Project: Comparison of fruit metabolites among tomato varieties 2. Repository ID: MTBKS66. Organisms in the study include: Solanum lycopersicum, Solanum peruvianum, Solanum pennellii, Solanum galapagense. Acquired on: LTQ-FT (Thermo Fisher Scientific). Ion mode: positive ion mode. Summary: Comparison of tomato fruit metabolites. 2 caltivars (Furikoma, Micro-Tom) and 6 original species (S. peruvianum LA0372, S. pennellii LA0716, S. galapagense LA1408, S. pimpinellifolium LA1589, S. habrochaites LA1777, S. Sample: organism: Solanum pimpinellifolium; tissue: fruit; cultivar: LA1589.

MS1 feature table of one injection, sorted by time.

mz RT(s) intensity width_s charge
919.499 2465 1.8e4 8 -
311.222 2467 2.7e4 8 -
328.249 2467 1.2e4 12 -
810.435 2467 6.9e3 10 -
469.345 2467 6.3e3 23 -
1101.661 2469 6.8e3 32 -
338.342 2470 6.5e4 10 -
382.030 2470 1.3e4 13 -
236.178 2470 5.4e3 21 -
480.302 2472 2.6e4 12 -
718.540 2472 1.2e4 42 -
759.592 2472 8.6e3 8 -
379.039 2475 8.0e4 45 -
818.916 2475 1.6e4 24 -
541.616 2477 1.3e4 60 -
142.097 2479 1.1e4 9 -
198.186 2480 9.2e3 10 -
345.282 2480 8.6e3 32 -
309.998 2482 2.1e4 33 -
143.118 2482 9.4e3 24 -
1119.687 2484 8.3e3 11 -
810.938 2484 7.4e3 24 -
469.348 2484 7.3e3 17 -
266.233 2486 2.8e4 21 -
293.211 2486 2.1e4 9 -
339.346 2486 1.8e4 41 -
1495.775 2486 1.2e4 21 -
1101.661 2486 1.0e4 46 -
878.541 2487 1.6e4 21 -
541.282 2489 3.8e4 100 -
746.462 2489 1.5e4 16 -
760.560 2489 8.4e3 29 -
338.342 2491 8.2e4 21 -
308.001 2493 2.1e4 16 -
377.046 2493 8.9e3 9 -
237.187 2493 8.7e3 9 -
553.262 2493 8.4e3 12 -
609.242 2493 6.7e3 18 -
759.556 2495 2.6e4 37 -
1038.625 2495 2.0e4 18 1
811.401 2495 1.2e4 63 -
496.340 2496 2.1e4 14 -
1003.586 2496 1.4e4 12 -
377.042 2498 7.8e4 16 -
745.502 2498 1.0e4 41 -
610.214 2498 9.5e3 69 -
758.598 2498 9.0e3 62 1
236.178 2502 5.4e3 16 -
540.621 2503 6.0e3 42 -
469.348 2505 8.7e3 16 -
338.342 2509 6.5e4 41 -
862.549 2509 1.1e4 28 -
818.484 2510 2.4e4 14 1
810.381 2510 1.4e4 66 -
235.174 2510 6.7e3 25 -
758.587 2516 2.2e4 120 -
266.233 2517 2.4e4 35 -
834.525 2519 1.1e4 32 -
1119.688 2519 6.6e3 9 -
376.023 2519 5.6e3 16 -
1141.663 2521 1.2e4 90 -
726.360 2521 8.8e3 14 -
758.464 2521 6.7e3 16 -
377.047 2523 6.9e3 18 -
378.020 2523 6.7e3 34 -
236.184 2524 8.7e4 55 -
759.557 2524 2.3e4 133 -
338.338 2524 8.5e3 21 -
609.306 2524 6.6e3 14 -
253.086 2524 4.6e3 16 -
309.998 2526 2.0e4 39 -
469.346 2526 6.4e3 12 -
235.185 2526 5.8e3 16 -
770.570 2530 1.0e4 21 -
811.903 2530 5.6e3 11 -
862.549 2532 1.7e4 22 -
540.956 2532 6.6e3 18 -
551.426 2535 1.1e4 50 -
380.043 2535 7.4e3 13 -
377.042 2537 8.3e4 39 -
311.222 2537 2.0e4 9 -
1120.733 2537 9.6e3 23 -
1139.610 2537 7.4e3 11 -
744.555 2541 2.4e4 170 -
810.883 2541 1.0e4 23 -
757.541 2541 6.5e3 24 -
345.282 2542 8.6e3 27 -
236.184 2544 9.2e4 24 -
878.541 2544 5.1e4 20 1
249.206 2544 2.3e4 52 -
142.098 2544 1.3e4 34 -
377.042 2546 7.8e4 24 -
266.233 2546 2.5e4 56 -
308.001 2548 2.3e4 61 -
592.450 2550 6.1e4 9 -
541.274 2550 1.2e4 13 -
698.486 2550 1.2e4 43 -
745.558 2550 1.1e4 65 -
1003.584 2550 1.1e4 9 -
1124.645 2550 8.0e3 24 -
1101.659 2550 7.5e3 76 -
1118.685 2550 6.5e3 15 -
236.184 2553 9.2e4 13 -
541.616 2553 1.2e4 62 -
239.212 2553 9.3e3 40 -
810.436 2557 9.9e3 33 -
1253.537 2559 1.4e4 52 -
1123.641 2559 9.7e3 144 -
309.998 2561 1.9e4 23 -
1119.687 2563 5.1e3 14 -
327.272 2568 1.3e4 25 -
237.187 2569 1.0e4 13 -
804.505 2571 1.5e4 44 -
745.504 2572 8.1e3 9 -
309.993 2572 8.0e3 11 -
782.552 2572 6.7e3 21 -
496.313 2574 1.1e4 13 -
1124.644 2574 7.0e3 8 -
1104.618 2576 3.3e4 17 1
820.500 2577 3.9e4 22 1
892.567 2577 1.3e4 16 -
496.352 2579 1.9e4 14 1
309.998 2579 1.8e4 16 -
991.676 2579 1.7e4 11 -
540.603 2579 1.4e4 46 3
810.885 2579 8.3e3 28 -
540.956 2579 7.8e3 17 -
235.185 2580 6.6e3 17 -
760.561 2584 8.3e3 23 -
698.486 2585 1.2e4 49 -
1118.687 2585 7.6e3 22 -
985.578 2587 1.1e4 26 -
239.212 2588 7.4e3 14 -
266.233 2590 2.2e4 12 -
818.917 2590 1.4e4 23 -
745.559 2590 1.1e4 15 -
380.041 2590 5.9e3 15 -
295.227 2591 2.2e4 10 -
235.151 2593 5.9e3 12 -
316.285 2594 1.3e4 9 -
309.998 2596 1.8e4 20 -
522.370 2596 1.4e4 20 -
1130.633 2597 1.6e4 15 1
1103.707 2597 1.5e4 23 -
522.363 2599 4.1e4 17 1
758.602 2599 8.3e3 14 -
142.097 2599 7.4e3 14 -
376.022 2599 4.7e3 8 -
1119.690 2600 6.5e3 11 -
541.274 2603 8.2e3 32 -
1140.619 2603 4.3e3 13 -
756.538 2605 8.0e3 50 -
609.311 2605 4.9e3 11 -
758.588 2607 1.8e4 33 -
142.097 2607 7.2e3 13 -
381.036 2608 2.4e4 24 -
811.903 2608 5.9e3 16 -
541.616 2610 1.7e4 48 -
327.272 2610 1.0e4 62 -
761.580 2610 8.2e3 15 -
377.042 2612 9.2e4 10 1
833.522 2612 1.5e4 24 -
237.187 2612 1.0e4 17 -
143.060 2612 9.0e3 32 -
609.241 2612 5.8e3 38 -
609.292 2613 2.4e4 20 -
380.043 2613 6.9e3 15 -
810.436 2615 1.2e4 34 -
308.001 2617 2.5e4 22 -
249.206 2617 2.1e4 73 -
903.502 2618 2.1e4 14 1
967.568 2618 1.5e4 8 -
235.176 2618 8.6e3 10 -
143.118 2618 8.6e3 33 -
1495.763 2620 1.2e4 22 -
745.558 2620 1.2e4 33 -
745.504 2620 1.0e4 24 -
553.263 2620 9.0e3 21 -
757.541 2620 8.1e3 21 -
810.453 2620 6.4e3 14 -
810.380 2622 1.3e4 21 2
376.023 2622 6.4e3 21 -
758.599 2623 7.1e3 74 -
810.937 2623 6.9e3 39 -
540.939 2627 1.3e4 49 -
818.917 2627 1.2e4 24 -
758.588 2629 1.4e4 9 -
142.097 2632 1.0e4 31 -
744.538 2632 4.5e3 13 -
236.184 2634 9.3e4 34 -
697.483 2634 3.4e4 105 -
266.233 2634 2.4e4 36 -
1118.687 2634 7.4e3 11 -
309.998 2636 2.2e4 49 -
707.437 2636 1.6e4 15 -
239.212 2636 9.0e3 11 -
1253.536 2636 8.6e3 45 1
671.467 2636 8.2e3 21 -
307.997 2636 5.9e3 24 -
609.154 2636 5.5e3 16 -
802.489 2638 2.2e4 24 -
810.604 2638 1.5e4 59 -
782.551 2638 6.6e3 33 -
235.175 2638 4.8e3 15 -
758.553 2640 3.2e4 100 -
380.042 2640 7.1e3 20 -
236.178 2640 5.6e3 15 -
381.036 2643 2.8e4 50 -
379.039 2645 8.3e4 31 -
484.416 2645 1.5e4 9 -
1022.630 2647 2.6e4 11 1
758.588 2647 1.4e4 64 -
311.995 2647 7.5e3 24 -
379.040 2649 7.8e4 9 -
540.939 2649 1.3e4 59 -
1118.682 2649 7.2e3 25 1
1123.468 2649 5.4e3 13 -
378.020 2649 4.6e3 13 -
1120.736 2651 1.1e4 33 -
853.497 2652 1.6e4 29 -
803.493 2652 1.1e4 16 -
736.477 2652 8.7e3 62 -
1101.660 2652 8.5e3 33 -
719.439 2652 8.2e3 9 -
759.592 2652 6.6e3 16 -
239.212 2654 1.0e4 20 -
236.184 2656 8.4e4 18 -
736.495 2656 6.8e4 52 1
540.621 2660 8.3e3 14 -
1102.664 2660 5.6e3 23 -
345.282 2661 1.1e4 35 -
377.042 2663 9.0e4 39 -
142.098 2663 8.5e3 20 -
237.187 2663 6.6e3 20 -
802.489 2665 9.2e3 7 -
784.589 2665 7.1e3 16 -
1140.621 2665 6.7e3 29 -
378.019 2668 5.8e3 21 -
382.030 2674 1.8e4 141 -
874.556 2674 1.7e4 34 -
545.946 2674 9.8e3 14 -
707.438 2676 1.2e4 18 -
609.241 2676 7.2e3 35 -
381.036 2678 2.9e4 16 -
760.486 2678 1.7e4 14 -
1253.539 2678 1.2e4 53 -
1132.742 2678 9.1e3 18 -
1119.690 2678 7.0e3 16 -
522.347 2679 1.5e4 9 -
236.177 2681 4.7e3 14 -
309.998 2683 2.1e4 35 -
811.401 2683 1.1e4 66 -
810.383 2684 1.5e4 17 -
858.561 2686 6.5e3 22 -
540.932 2688 7.2e3 12 -
198.186 2691 5.8e3 6 -
381.036 2693 2.5e4 20 -
802.489 2693 1.8e4 20 1
810.436 2693 1.1e4 18 -
469.348 2693 9.5e3 8 -
522.348 2694 4.0e4 25 1
540.604 2694 1.7e4 142 -
397.383 2694 1.2e4 7 -
784.574 2694 9.4e3 13 -
309.998 2696 2.2e4 21 -
522.370 2696 6.4e3 15 -
236.185 2697 7.5e4 10 1
541.283 2697 2.6e4 15 -
377.042 2701 9.0e4 57 1
860.532 2701 2.5e4 27 -
235.175 2701 1.1e4 18 -
236.177 2702 4.6e3 15 -
540.939 2704 1.4e4 44 -
745.559 2704 7.6e3 13 -
249.206 2706 2.1e4 60 -
810.383 2706 1.4e4 16 -
861.537 2706 1.3e4 27 -
1139.615 2706 1.1e4 44 -
610.299 2706 6.9e3 25 -
969.582 2709 3.6e4 10 1
381.036 2709 2.7e4 17 -
1004.618 2709 2.2e4 9 1
611.276 2709 6.1e3 14 -
235.153 2709 5.4e3 14 -
266.233 2711 1.9e4 17 -
541.616 2713 1.3e4 12 -
610.262 2713 7.5e3 34 -
236.184 2715 8.6e4 14 -
279.159 2715 2.8e4 12 -
381.036 2720 2.5e4 31 -
541.282 2722 3.8e4 92 -
678.480 2724 1.0e4 14 -
1140.616 2725 8.8e3 32 -
609.241 2725 6.8e3 16 -
758.588 2727 1.2e4 18 -
818.915 2727 1.0e4 16 -
541.274 2727 8.2e3 25 -
540.621 2727 7.4e3 35 -
745.558 2727 5.6e3 16 -
235.225 2727 4.1e3 18 -
876.572 2729 4.1e4 18 1
727.459 2729 1.5e4 9 -
782.552 2729 8.8e3 48 -
1254.539 2729 8.6e3 22 -
309.995 2731 5.7e3 15 -
860.576 2734 1.5e4 18 -
862.551 2734 1.1e4 34 -
1132.743 2734 9.5e3 18 -
811.402 2738 8.7e3 14 -
783.555 2738 5.7e3 14 -
860.533 2740 1.4e4 31 -
545.945 2740 8.6e3 16 -
236.177 2740 7.4e3 20 -
609.241 2740 6.1e3 9 -
309.998 2741 2.7e4 57 -
308.001 2741 2.6e4 141 -
590.428 2741 1.5e4 20 -
540.604 2741 1.3e4 43 -
376.023 2741 4.4e3 20 -
784.574 2743 8.5e3 25 -
811.608 2743 5.4e3 9 -
810.882 2747 7.6e3 25 -
1124.643 2749 1.3e4 21 -
758.541 2749 1.1e4 16 -
915.608 2749 1.1e4 39 -
1101.661 2749 7.7e3 50 -
381.036 2750 2.3e4 7 -
753.554 2750 1.5e4 50 -
236.186 2750 7.5e3 20 -
380.042 2750 6.4e3 21 -
546.401 2752 3.1e4 18 -
810.938 2752 5.5e3 25 -
609.309 2756 7.7e3 46 -
381.036 2758 2.3e4 12 -
591.501 2758 1.4e4 44 -
327.272 2758 1.3e4 50 -
382.030 2759 1.7e4 100 -
470.358 2759 1.2e4 69 -
811.400 2759 8.6e3 11 -
1140.616 2759 8.5e3 20 -
810.378 2759 7.7e3 28 -
249.206 2761 1.9e4 37 -
932.634 2761 1.4e4 43 -
541.616 2763 1.4e4 18 -
1102.656 2763 6.7e3 14 -
379.046 2763 5.5e3 21 -
502.374 2766 3.2e4 16 -
782.571 2768 8.4e4 312 -
381.036 2768 2.4e4 7 -
378.020 2768 5.2e3 9 -
458.348 2770 2.7e4 18 -
308.001 2770 2.6e4 18 -
783.554 2770 4.7e3 16 -
377.043 2774 9.1e4 21 -
804.506 2775 2.7e4 14 1
540.621 2775 7.5e3 19 -
783.574 2777 3.7e4 220 1
380.042 2777 7.8e3 39 -
540.604 2781 1.4e4 35 -
414.322 2781 1.3e4 12 -
782.552 2781 1.0e4 52 -
381.036 2782 2.4e4 16 -
818.414 2782 1.7e4 34 -
855.511 2782 1.3e4 30 -
394.326 2782 1.3e4 14 -
1126.692 2784 8.5e3 16 -
266.233 2786 2.2e4 123 -
810.899 2786 1.5e4 33 -
1495.766 2786 1.4e4 14 -
540.939 2786 1.1e4 23 -
698.486 2786 1.1e4 21 -
1101.658 2786 8.8e3 35 -
671.466 2786 6.2e3 18 -
788.512 2788 1.1e4 11 -
236.178 2788 5.6e3 40 -
609.312 2789 5.3e3 17 -
823.526 2791 8.4e3 7 -
667.407 2791 7.9e3 11 -
469.347 2793 7.2e3 66 -
858.560 2795 3.2e4 16 1
841.536 2795 1.6e4 12 -
553.263 2800 1.1e4 11 -
236.184 2802 9.1e4 14 -
818.916 2802 1.1e4 55 -
469.348 2802 4.8e3 7 -
308.001 2803 2.9e4 24 -
309.998 2805 2.6e4 70 -
610.213 2805 1.1e4 17 -
1495.766 2805 1.0e4 21 -
710.419 2807 8.2e3 7 -
311.995 2807 7.8e3 24 -
236.184 2809 8.9e4 5 -
710.435 2809 5.9e4 12 1
247.118 2809 2.4e4 12 -
610.263 2809 1.2e4 23 -
610.299 2809 8.7e3 17 -
784.573 2809 6.9e3 37 -
235.174 2810 6.4e3 16 -
470.358 2812 8.7e3 26 -
378.046 2812 6.9e3 10 -
